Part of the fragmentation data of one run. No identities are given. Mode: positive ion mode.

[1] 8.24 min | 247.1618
"m/z","Int."
"112.001","121"
"124.086","1000"
"148.088","81"
"162.911","51"
"165.108","126"

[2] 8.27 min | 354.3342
"m/z","Int."
"77.004","80"
"83.079","121"
"85.098","177"
"93.036","59"
"97.064","118"
"104.060","111"
"107.046","73"
"109.043","97"
"118.081","125"
"131.087","149"
"136.088","86"
"147.082","177"
"149.102","76"
"223.088","66"
"289.257","100"
"313.283","55"
"314.291","66"
"331.302","1000"
"332.301","301"
"333.299","208"
"349.307","80"

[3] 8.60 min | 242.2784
"m/z","Int."
"85.101","1000"
"99.114","138"
"107.965","101"
"127.071","191"
"174.078","112"
"203.870","106"

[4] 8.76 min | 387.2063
"m/z","Int."
"184.890","288"
"223.058","458"
"287.160","305"
"297.113","339"
"338.340","356"
"339.323","610"
"341.185","712"
"342.786","458"
"344.799","356"
"345.807","695"
"368.134","288"
"385.259","1000"
"385.344","356"

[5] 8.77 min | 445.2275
"m/z","Int."
"177.102","243"
"223.055","168"
"225.039","224"
"227.015","252"
"227.177","224"
"299.136","262"
"329.809","187"
"341.210","187"
"359.026","355"
"399.234","196"
"429.098","318"
"429.360","159"
"429.393","150"
"431.097","215"
"443.334","1000"

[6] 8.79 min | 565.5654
"m/z","Int."
"89.059","83"
"99.079","80"
"159.121","74"
"166.990","68"
"168.107","71"
"186.120","68"
"186.155","68"
"203.134","77"
"234.927","62"
"280.255","71"
"281.293","104"
"282.277","574"
"282.740","62"
"283.234","74"
"283.276","204"
"284.289","86"
"296.322","71"
"299.302","154"
"301.275","65"
"309.329","204"
"310.315","180"
"311.313","364"
"326.158","77"
"337.225","74"
"339.270","65"
"358.140","77"
"385.228","68"
"401.272","83"
"431.284","71"
"479.335","68"
"488.329","65"
"559.267","77"
"562.323","166"
"563.323","65"
"563.381","204"
"565.561","1000"

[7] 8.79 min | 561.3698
"m/z","Int."
"87.044","130"
"90.974","68"
"117.088","114"
"124.084","120"
"213.057","65"
"222.851","52"
"226.061","110"
"233.176","110"
"241.099","62"
"242.875","65"
"281.304","71"
"282.279","286"
"289.142","55"
"290.820","55"
"299.305","52"
"309.319","58"
"310.311","370"
"350.269","68"
"446.444","84"
"505.286","81"
"515.306","153"
"516.317","71"
"522.666","55"
"535.670","75"
"541.397","58"
"558.382","94"
"559.377","1000"
"559.432","71"
"559.501","198"

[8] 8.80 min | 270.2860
"m/z","Int."
"191.177","967"
"223.161","1000"
"223.205","833"
"251.203","1000"
"253.230","600"

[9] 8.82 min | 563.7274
"m/z","Int."
"81.031","81"
"81.067","73"
"90.974","73"
"117.089","56"
"157.121","73"
"173.094","87"
"175.133","76"
"179.071","64"
"185.223","73"
"221.129","81"
"233.176","53"
"250.080","62"
"281.292","118"
"282.277","457"
"283.283","84"
"299.302","67"
"300.309","87"
"309.321","101"
"310.310","700"
"311.286","64"
"311.321","92"
"334.068","73"
"412.176","62"
"457.282","70"
"462.553","62"
"473.694","64"
"503.343","78"
"509.347","78"
"515.305","76"
"528.101","62"
"547.892","90"
"560.392","216"
"560.513","70"
"561.321","1000"
"561.409","67"
"562.090","67"

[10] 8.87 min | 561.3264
"m/z","Int."
"101.095","99"
"117.092","254"
"126.088","66"
"132.055","72"
"134.059","87"
"229.135","63"
"234.180","60"
"238.214","69"
"245.935","63"
"281.290","284"
"282.278","1000"
"282.819","84"
"283.787","75"
"286.302","75"
"299.308","308"
"309.324","57"
"310.269","69"
"310.311","302"
"311.218","90"
"311.309","75"
"327.332","54"
"407.315","75"
"452.977","90"
"457.281","207"
"473.269","54"
"479.192","72"
"516.334","57"
"559.084","51"
"559.169","81"
"559.313","84"
"559.385","949"
"559.517","96"
"559.554","54"
"559.825","111"
"561.324","740"

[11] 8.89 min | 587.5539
"m/z","Int."
"109.079","72"
"157.123","87"
"168.970","75"
"239.236","58"
"249.852","104"
"291.211","69"
"341.116","58"
"423.203","98"
"497.380","58"
"545.361","58"
"550.375","61"
"558.016","110"
"577.155","46"
"584.984","49"
"585.045","49"
"585.381","61"
"585.433","66"
"586.040","113"
"587.549","1000"

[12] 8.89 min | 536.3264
"m/z","Int."
"85.103","117"
"145.089","70"
"147.121","61"
"149.050","105"
"153.068","56"
"248.991","61"
"252.039","61"
"253.037","73"
"254.040","170"
"256.261","99"
"265.943","94"
"281.230","58"
"281.296","243"
"282.059","76"
"282.279","1000"
"282.316","85"
"283.279","202"
"286.971","61"
"299.058","114"
"299.198","82"
"299.304","333"
"309.100","61"
"310.123","129"
"310.306","73"
"313.279","58"
"356.069","82"
"365.168","290"
"366.186","143"
"409.366","91"
"421.245","114"
"465.111","79"
"477.300","190"
"478.292","149"
"499.275","56"
"528.269","56"
"533.371","82"

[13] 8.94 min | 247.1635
"m/z","Int."
"95.059","44"
"124.086","1000"
"125.092","65"
"148.091","56"
"149.039","63"
"189.112","84"
"206.134","77"
"231.077","68"
"231.170","49"
"247.165","154"

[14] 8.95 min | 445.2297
"m/z","Int."
"176.016","240"
"181.049","184"
"205.196","136"
"284.815","168"
"329.241","144"
"360.111","136"
"383.279","144"
"384.740","152"
"385.346","160"
"427.297","160"
"430.093","136"
"443.209","152"
"443.296","480"
"443.337","1000"

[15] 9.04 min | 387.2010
"m/z","Int."
"84.089","85"
"167.062","77"
"199.160","59"
"216.920","57"
"225.045","167"
"283.030","72"
"283.257","64"
"297.055","70"
"305.305","49"
"339.351","54"
"385.218","95"
"385.253","410"
"385.383","57"
"387.200","1000"

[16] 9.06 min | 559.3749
"m/z","Int."
"87.044","84"
"90.974","104"
"161.132","89"
"173.092","67"
"190.905","74"
"201.075","74"
"203.129","117"
"241.109","112"
"249.913","52"
"254.126","69"
"255.154","47"
"262.184","77"
"281.299","42"
"282.262","55"
"283.257","69"
"306.863","79"
"310.315","52"
"327.336","47"
"332.137","60"
"375.115","50"
"443.001","40"
"515.326","97"
"549.776","42"
"552.946","45"
"556.035","45"
"556.533","55"
"557.418","45"
"557.472","69"
"559.379","1000"

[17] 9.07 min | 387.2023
"m/z","Int."
"89.056","56"
"108.085","54"
"140.113","52"
"168.072","56"
"225.044","43"
"274.044","52"
"281.045","41"
"299.045","43"
"339.335","45"
"341.158","45"
"341.190","205"
"346.994","39"
"385.253","177"
"385.347","39"
"387.202","1000"

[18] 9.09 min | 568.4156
"m/z","Int."
"117.089","45"
"175.133","47"
"281.296","177"
"282.279","816"
"283.283","248"
"299.304","193"
"300.309","53"
"309.326","112"
"310.311","847"
"311.314","168"
"327.337","139"
"328.342","48"
"565.567","1000"
"566.570","491"

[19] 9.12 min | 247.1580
"m/z","Int."
"124.087","1000"
"125.088","69"
"135.078","102"
"204.142","76"
"205.081","96"
"206.134","73"
"230.145","53"

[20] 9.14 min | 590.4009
"m/z","Int."
"117.089","72"
"118.094","63"
"310.308","111"
"587.398","60"
"587.460","60"
"587.548","1000"
"587.623","40"
"588.314","56"
"588.551","599"
"590.398","189"

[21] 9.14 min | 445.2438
"m/z","Int."
"167.054","635"
"227.036","200"
"239.148","183"
"278.288","235"
"285.019","296"
"353.220","244"
"382.096","148"
"383.325","217"
"399.226","644"
"400.221","209"
"425.378","165"
"430.107","261"
"443.303","748"
"443.333","1000"

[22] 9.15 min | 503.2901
"m/z","Int."
"87.042","62"
"109.099","62"
"145.098","57"
"162.908","82"
"184.900","99"
"187.172","49"
"282.165","52"
"285.814","57"
"309.218","79"
"331.243","40"
"341.195","92"
"457.277","52"
"483.764","59"
"501.320","146"
"501.373","69"
"503.285","1000"

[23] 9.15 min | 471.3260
"m/z","Int."
"121.064","79"
"151.075","69"
"162.908","97"
"166.855","72"
"195.125","76"
"204.036","69"
"251.049","79"
"286.056","57"
"355.069","60"
"363.169","76"
"407.336","66"
"408.191","53"
"409.229","69"
"415.397","63"
"468.396","50"
"468.553","85"
"469.009","53"
"469.182","69"
"469.331","141"
"471.325","1000"

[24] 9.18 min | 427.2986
"m/z","Int."
"115.076","45"
"117.093","85"
"121.028","68"
"137.054","41"
"149.042","41"
"155.067","47"
"165.072","29"
"166.095","56"
"189.091","59"
"191.071","40"
"203.110","68"
"208.904","43"
"219.101","43"
"263.161","36"
"295.044","31"
"298.841","54"
"309.167","38"
"329.913","52"
"336.321","31"
"394.262","45"
"425.284","29"
"425.490","49"
"427.300","1000"

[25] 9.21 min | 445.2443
"m/z","Int."
"95.086","99"
"117.089","93"
"149.135","90"
"153.082","74"
"187.146","87"
"243.946","105"
"255.156","90"
"277.067","59"
"283.147","68"
"303.834","53"
"360.019","65"
"396.404","62"
"399.194","59"
"399.237","68"
"399.470","77"
"400.249","56"
"415.229","59"
"429.092","102"
"442.967","59"
"443.323","310"
"445.238","1000"

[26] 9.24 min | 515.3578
"m/z","Int."
"76.039","63"
"142.941","58"
"168.917","49"
"188.918","112"
"190.890","117"
"202.108","95"
"274.269","78"
"285.268","73"
"290.820","87"
"300.808","63"
"308.842","56"
"340.161","61"
"347.014","58"
"390.296","56"
"399.321","70"
"469.303","119"
"499.064","39"
"512.497","170"
"513.339","109"
"513.366","126"
"513.545","53"
"515.354","1000"

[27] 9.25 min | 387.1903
"m/z","Int."
"81.030","160"
"157.142","245"
"190.896","236"
"270.310","340"
"275.235","377"
"283.145","425"
"286.247","160"
"301.028","330"
"309.257","255"
"322.328","179"
"339.346","179"
"341.195","604"
"342.201","245"
"385.174","255"
"385.256","1000"
"385.329","481"

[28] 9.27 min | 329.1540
"m/z","Int."
"111.114","1000"
"143.053","771"
"144.062","514"
"162.881","486"
"162.907","486"
"180.043","571"
"226.255","743"
"241.142","514"
"271.167","543"
"283.139","914"
"283.812","571"
"286.307","714"
"286.998","972"
"310.307","771"
"327.075","857"
"327.145","600"
"327.252","743"
"327.377","743"

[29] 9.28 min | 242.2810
"m/z","Int."
"85.101","105"
"113.963","23"
"119.090","44"
"143.163","23"
"224.879","23"
"242.283","1000"

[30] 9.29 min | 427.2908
"m/z","Int."
"89.056","611"
"133.046","555"
"133.083","889"
"149.067","916"
"165.090","916"
"171.012","694"
"185.095","667"
"188.078","833"
"191.078","889"
"191.110","583"
"207.994","583"
"216.167","639"
"261.037","694"
"277.182","528"
"297.130","1000"
"302.262","555"
"307.259","611"
"335.290","777"
"347.122","667"
"425.184","916"

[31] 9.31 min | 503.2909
"m/z","Int."
"146.916","519"
"180.916","240"
"181.087","316"
"198.087","266"
"243.120","215"
"270.233","291"
"284.803","329"
"333.072","291"
"354.235","240"
"392.991","291"
"457.262","797"
"457.291","633"
"467.389","203"
"471.282","215"
"501.333","911"
"501.372","1000"

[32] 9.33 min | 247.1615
"m/z","Int."
"124.086","1000"
"125.089","52"
"143.990","84"
"148.086","133"
"165.114","101"
"172.087","62"
"186.883","44"
"207.140","81"
"247.165","220"

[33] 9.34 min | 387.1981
"m/z","Int."
"147.113","64"
"162.907","36"
"195.236","27"
"195.920","43"
"205.193","41"
"219.098","33"
"221.120","43"
"223.057","43"
"241.006","31"
"255.004","53"
"256.076","29"
"264.058","43"
"283.152","40"
"285.156","33"
"297.086","34"
"299.055","29"
"300.152","43"
"323.063","36"
"327.018","41"
"339.337","53"
"340.343","29"
"341.193","31"
"342.202","33"
"342.772","29"
"385.221","132"
"385.262","351"
"385.337","38"
"387.200","1000"

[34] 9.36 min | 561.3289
"m/z","Int."
"98.033","62"
"124.082","43"
"149.063","58"
"203.124","44"
"223.880","51"
"243.212","43"
"281.296","255"
"282.246","43"
"282.280","578"
"283.281","126"
"299.305","128"
"309.330","185"
"310.311","1000"
"327.330","72"
"348.964","44"
"390.137","44"
"541.441","43"
"543.362","43"
"558.602","43"
"559.382","815"
"559.433","70"
"559.508","176"
"561.324","807"

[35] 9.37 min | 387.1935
"m/z","Int."
"191.089","71"
"226.044","86"
"226.107","71"
"238.971","61"
"247.884","104"
"253.730","126"
"284.158","55"
"296.322","52"
"302.827","64"
"330.155","55"
"338.345","58"
"339.331","61"
"341.136","58"
"341.189","166"
"385.158","89"
"385.259","620"
"385.343","101"
"387.194","1000"

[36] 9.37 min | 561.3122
"m/z","Int."
"81.032","46"
"106.069","52"
"184.128","54"
"206.890","42"
"208.910","42"
"275.036","41"
"281.287","49"
"282.277","465"
"309.324","112"
"310.263","46"
"310.310","590"
"311.312","51"
"345.768","58"
"349.235","51"
"515.331","85"
"537.860","41"
"538.333","61"
"558.360","41"
"559.379","1000"
"559.448","47"
"559.504","181"

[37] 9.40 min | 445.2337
"m/z","Int."
"169.062","36"
"183.942","45"
"190.895","49"
"301.800","60"
"341.187","51"
"353.221","41"
"354.235","49"
"359.008","34"
"359.140","47"
"360.717","32"
"399.193","38"
"399.237","36"
"442.098","66"
"442.301","36"
"442.893","38"
"443.188","56"
"443.249","81"
"443.334","173"
"445.240","1000"

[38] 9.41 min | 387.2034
"m/z","Int."
"93.128","137"
"95.046","235"
"97.062","105"
"109.064","144"
"110.069","216"
"170.959","183"
"217.157","131"
"262.795","216"
"323.317","327"
"339.349","255"
"341.189","503"
"385.204","190"
"385.253","1000"

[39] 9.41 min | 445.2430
"m/z","Int."
"107.967","140"
"119.089","87"
"152.070","64"
"226.117","56"
"246.981","41"
"268.191","48"
"275.141","69"
"281.064","102"
"299.061","43"
"325.097","69"
"399.258","64"
"443.190","97"
"443.339","541"
"445.237","1000"

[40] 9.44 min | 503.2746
"m/z","Int."
"146.915","47"
"164.910","82"
"184.890","68"
"202.013","75"
"244.011","52"
"272.975","59"
"280.086","40"
"332.088","59"
"333.237","75"
"334.178","42"
"399.228","38"
"415.226","47"
"422.968","40"
"436.338","68"
"455.251","38"
"458.270","87"
"464.472","38"
"492.880","82"
"500.901","82"
"501.339","258"
"501.380","108"
"503.280","1000"

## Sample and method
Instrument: maXis
Study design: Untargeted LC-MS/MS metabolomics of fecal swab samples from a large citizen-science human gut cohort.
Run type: blank
Title: AmericanGut3K dataset
